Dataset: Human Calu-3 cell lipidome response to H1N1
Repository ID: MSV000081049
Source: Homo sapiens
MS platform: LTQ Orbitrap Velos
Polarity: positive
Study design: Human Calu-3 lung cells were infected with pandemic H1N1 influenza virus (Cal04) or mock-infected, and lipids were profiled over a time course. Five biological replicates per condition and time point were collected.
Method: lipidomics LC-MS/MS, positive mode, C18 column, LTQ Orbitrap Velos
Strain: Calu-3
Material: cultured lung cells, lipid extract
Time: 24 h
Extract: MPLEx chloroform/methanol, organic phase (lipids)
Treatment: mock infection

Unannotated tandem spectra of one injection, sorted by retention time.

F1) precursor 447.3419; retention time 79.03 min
99.1380	13
141.0848	86
149.0392	6
289.1492	100
307.1797	34
387.1311	7
389.0806	9
429.3688	21
430.3279	4

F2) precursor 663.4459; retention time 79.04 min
439.1982	13
495.2602	100
551.3214	67
607.3831	17

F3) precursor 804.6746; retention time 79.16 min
183.9473	100
591.4613	7
663.5479	5
745.5248	6
786.5100	6
787.5883	8

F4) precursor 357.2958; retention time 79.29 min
115.0376	100
123.0788	6
126.9068	4
133.0471	5
206.9581	4
207.9619	4
224.9733	7
272.9099	5
273.9720	7
285.0042	5
287.0029	19
296.2881	7
296.9181	11
296.9956	5
314.9229	12
315.0090	5
315.1695	6
332.9308	13
333.9453	4
339.2616	4
350.9402	6

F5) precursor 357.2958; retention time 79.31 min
113.0858	14
115.0734	33
133.0218	30
171.0791	4
185.0554	6
199.1159	6
209.1405	6
225.1611	7
227.1323	10
245.1450	100
253.2060	8
265.2570	7
267.1568	6
269.2432	8
283.2964	13
285.2138	6
287.1836	7
294.1983	4
296.1853	6
297.1242	24
299.2845	7
307.3037	4
311.7694	4
313.1079	9
315.2331	15
321.2163	6
329.1104	6
339.1700	84
340.1088	8

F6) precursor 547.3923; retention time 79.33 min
305.0959	100
323.1177	18
417.0823	10
435.2648	55
487.2339	7
489.1895	8
529.4398	29
530.3938	41

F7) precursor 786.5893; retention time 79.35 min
183.9944	100
184.8994	5
725.6245	4
726.5581	6
768.7155	14

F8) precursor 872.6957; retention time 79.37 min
183.9945	100
372.2478	5
464.3627	23
466.0513	5
490.2727	8
491.4001	4
492.4903	8
573.6246	7
574.3054	6
575.6029	16
589.4645	4
594.6328	4
599.6795	7
662.5099	7
687.7504	10
812.1077	8
813.6475	5
826.7229	8
853.6173	4
854.7233	33
855.7760	23

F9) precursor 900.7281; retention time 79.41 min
183.9891	100
464.3295	10
492.4605	9
520.3853	5
591.7395	6
599.6072	5
601.5522	56
603.6318	27
614.9514	5
620.7455	5
621.5627	8
627.6101	5
832.9922	4
840.5563	7
841.6075	43
842.9948	4
854.8993	4
856.5410	7
859.4827	5
865.8257	14
882.1584	17
883.2367	35
883.9652	37

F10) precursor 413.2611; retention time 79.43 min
129.1062	5
171.0298	7
189.0351	4
255.2215	21
269.3021	9
301.1419	100
317.1512	4
325.2470	5
352.3530	6
353.2080	27
354.2948	11
355.2199	19
369.3299	6
371.2580	15
377.1276	4
381.3231	6
395.2699	57
396.2909	18
404.3015	7

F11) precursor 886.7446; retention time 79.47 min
184.0198	100
185.0392	23
186.2084	14
478.3501	6
577.2695	6
596.3708	4
601.5530	9
603.0265	9
604.3282	6
609.2393	6
629.4731	4
630.3367	7
631.0125	5
702.8547	4
771.9519	4
823.7799	7
826.7023	24
827.9844	7
828.9153	4
843.6277	6
854.1711	4
856.8370	7
868.0101	5
868.7369	21
869.7590	9
873.3607	7

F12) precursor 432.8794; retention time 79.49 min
208.9725	6
210.9589	7
318.9425	12
320.9194	100
322.8985	77
414.3706	6
415.2818	15

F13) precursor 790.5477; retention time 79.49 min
128.1052	5
133.0844	5
184.0709	100
185.0748	11
186.0748	5

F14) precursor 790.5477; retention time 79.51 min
184.0942	66
185.1513	12
239.2490	10
280.2896	8
309.1877	9
346.2952	18
397.4182	13
464.4279	12
471.4691	8
488.2095	8
524.4539	12
530.7053	8
532.5215	12
540.4327	9
555.7273	14
567.7125	8
591.5600	34
592.2432	8
598.3521	21
601.5551	10
605.6181	36
642.3051	11
644.8628	15
648.4052	8
649.6482	19
663.5435	15
703.5326	19
705.0006	10
716.4949	21
725.1716	14
730.7697	14
731.7463	100
747.6139	54
758.3370	9
773.0060	91
773.7747	32

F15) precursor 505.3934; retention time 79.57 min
313.2041	5
349.1786	4
351.3784	5
393.8883	5
429.4128	8
442.0742	8
445.2763	23
446.5132	16
447.2770	15
448.3260	5
459.4207	5
463.4039	7
469.4958	6
473.2440	5
475.4143	11
487.4085	100
488.4686	25
496.8242	33
497.5037	5

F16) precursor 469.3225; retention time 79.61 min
211.0625	5
213.1941	6
283.2231	5
287.1599	6
312.2885	7
318.2139	5
326.2072	5
329.2258	61
330.2359	5
337.2573	9
338.2332	6
339.1945	4
353.3808	5
359.0220	22
361.3508	5
378.2781	5
379.1881	5
391.2573	13
393.3668	5
395.3167	10
407.3618	4
409.2735	100
410.2615	37
411.1362	20
413.3030	4
419.3717	4
423.3056	8
425.2022	6
427.2168	14
433.1078	11
434.1967	7
439.2329	10
448.1527	4
451.3557	78
452.3650	43
453.9817	4

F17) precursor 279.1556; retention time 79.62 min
95.0843	25
109.0997	16
116.9671	8
121.0998	11
122.0369	6
123.0789	10
123.0904	9
123.1159	11
130.0847	8
135.1156	14
137.0938	10
149.0215	100
149.1308	10
161.1299	9
163.1118	8
179.8518	6
191.1017	9
195.1340	10
205.9713	16
207.9695	16
215.1400	6
218.9048	29
219.0360	46
221.0045	12
222.9750	8
223.9769	10
235.2044	8
235.9985	10
236.9995	7
243.2085	10
261.1360	9
261.1703	15
261.2168	29
261.2544	11

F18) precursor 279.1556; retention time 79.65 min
149.0444	18
155.0818	4
167.1039	15
205.0581	41
219.0435	21
220.9541	14
223.1829	10
233.1187	9
237.1496	11
243.2979	26
261.2220	100
262.2636	18

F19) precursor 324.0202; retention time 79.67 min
236.2052	6
263.1342	7
263.9771	100
264.9732	45
266.1393	4
268.3281	6
278.1450	8
282.0807	6
288.2360	4
305.3041	13
306.1256	20
307.0838	16

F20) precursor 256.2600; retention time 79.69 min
115.9712	4
156.0575	5
166.1747	5
193.0992	4
196.1681	43
198.0745	11
212.9596	6
214.0595	4
221.2605	7
228.1952	7
238.2042	100
239.0906	50

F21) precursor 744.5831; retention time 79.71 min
184.0222	56
603.5386	100
684.1361	6
684.7812	6
726.2771	7
727.3524	10

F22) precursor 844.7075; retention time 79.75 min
183.9868	100
211.2529	6
414.2530	5
464.3373	8
466.3168	7
520.3163	5
562.5656	4
589.2373	6
618.4362	6
659.6545	13
740.9464	7
781.1357	4
783.8335	5
785.0245	7
785.6709	23
826.3450	11
827.1249	15

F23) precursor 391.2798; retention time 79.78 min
71.0742	6
113.0883	22
148.9402	77
166.9468	19
261.0522	19
279.0611	100
373.1824	5

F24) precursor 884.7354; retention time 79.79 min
184.0126	100
824.5583	6
825.8138	5

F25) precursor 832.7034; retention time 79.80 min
183.9744	100
185.0619	7
814.7440	5

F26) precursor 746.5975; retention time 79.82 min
184.0012	100
547.4572	9
605.5998	23
703.5564	5
728.8435	6
729.5844	5

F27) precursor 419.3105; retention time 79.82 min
95.0842	10
109.0997	8
117.0687	6
123.0786	6
123.1158	6
135.0786	24
149.0214	100
194.7663	4
207.9660	6
275.9691	6
360.8338	20
361.1683	10

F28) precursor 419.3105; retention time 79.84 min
127.0857	60
149.0019	17
167.0891	6
275.0738	100
293.1666	38
359.1228	15
361.1592	8
401.3062	31
402.2916	16

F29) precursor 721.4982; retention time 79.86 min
184.0636	100
185.0709	6
483.4294	4
533.4753	5
580.5532	5
661.4707	11
663.3512	8
702.6583	6
703.6759	17
704.6187	7

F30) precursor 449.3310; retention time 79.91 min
139.1375	5
141.1719	15
179.0432	8
183.0637	6
289.0939	13
290.1447	16
291.1464	14
299.1647	6
308.2430	10
309.2678	9
311.3211	11
317.1841	5
323.3340	6
332.9474	4
347.2608	5
351.3846	4
357.2742	6
369.1217	6
371.3538	11
377.4004	12
387.4487	11
389.0431	54
390.1399	9
391.2230	40
392.3055	12
393.3539	12
406.0844	12
413.4005	5
414.3436	10
421.4095	5
422.4481	12
431.3299	100
432.3337	32
433.0938	11
439.8522	14
440.4686	9

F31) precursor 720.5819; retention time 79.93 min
183.9953	100
702.5518	8
703.5341	5

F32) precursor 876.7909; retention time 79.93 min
95.0845	9
97.1001	6
109.0999	7
135.1149	4
146.9800	16
184.0709	100
185.0748	11
186.0756	4
265.2499	11
577.5114	57
603.5272	28
693.6044	7
817.5958	14

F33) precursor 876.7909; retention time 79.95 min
549.5931	5
575.5327	8
576.6384	5
577.5589	100
603.6031	43
605.6519	5
816.7766	6
817.6992	48
818.7382	6
859.9449	13

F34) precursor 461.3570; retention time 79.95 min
95.0842	9
107.0838	5
109.0998	6
121.0997	5
123.1156	5
135.0783	4
135.1145	7
137.9986	25
138.9819	6
149.0215	33
161.9976	7
179.0239	7
205.9643	7
222.9736	100
223.9752	32
224.9760	27

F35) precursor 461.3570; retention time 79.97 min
99.1218	9
141.0733	26
155.2023	12
264.0414	8
269.2583	9
289.1808	45
297.0471	12
303.2714	65
307.1854	27
321.2733	20
321.9866	11
357.3700	16
365.3227	10
376.3803	15
381.3939	9
386.4611	8
387.2272	21
400.1763	14
401.1460	96
401.9308	7
403.1899	100
404.2979	15
405.2762	8
413.3654	8
415.4339	8
416.2404	8
417.2791	14
419.1812	13
425.5034	13
432.3553	8
443.2635	79
444.3941	90
450.0575	7
452.3397	35
453.1661	14
459.3010	11

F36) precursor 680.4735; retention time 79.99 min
233.1018	5
268.2572	4
301.2638	5
365.0704	5
391.9048	7
401.4256	7
414.3768	4
418.3768	5
423.6782	4
454.2828	4
469.5055	5
519.7476	6
529.3397	6
534.0696	6
562.5272	5
569.9507	5
575.5301	14
592.4979	6
608.3423	15
612.9075	5
619.2767	11
620.3552	30
621.2291	5
622.2437	17
623.3700	10
624.4271	53
626.5539	5
631.4999	11
636.3236	12
645.2875	16
652.0266	15
658.7325	16
662.4495	100
663.5573	98
670.9960	10
672.2473	4

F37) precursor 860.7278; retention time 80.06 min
183.9901	100
185.0654	30
186.1513	6
478.5294	7
801.8258	4
825.2921	5
842.9000	10
843.8346	12

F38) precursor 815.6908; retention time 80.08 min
184.0136	100
365.2943	5
389.3626	5
413.0229	5
421.1606	5
463.3656	6
531.4872	7
559.5507	19
565.0850	5
580.8593	6
674.4879	4
692.3959	4
721.5562	5
728.1744	8
756.5466	5
759.9023	5
771.8195	6
797.8010	33
798.5823	26
799.9771	4

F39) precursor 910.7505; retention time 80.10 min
183.9948	100
357.0790	16
430.9952	12
501.2483	13
504.4417	17
505.4186	9
575.4456	12
585.0399	9
590.5156	10
599.4717	18
625.4771	27
626.6267	14
627.6924	44
628.5554	47
653.5066	22
654.4950	14
718.4161	14
725.3951	15
727.5895	16
747.1152	14
787.4943	12
793.6792	12
798.6891	17
816.8884	10
825.5952	71
850.5363	56
851.8337	88
852.7041	61
853.5518	13
864.9559	9
865.8156	18
874.2130	17
878.3606	13
891.8268	11
892.6963	73
893.5004	36

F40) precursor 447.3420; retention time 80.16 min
141.0196	69
149.0394	4
289.1006	100
307.1683	24
387.2325	5
389.2099	9
429.2749	17
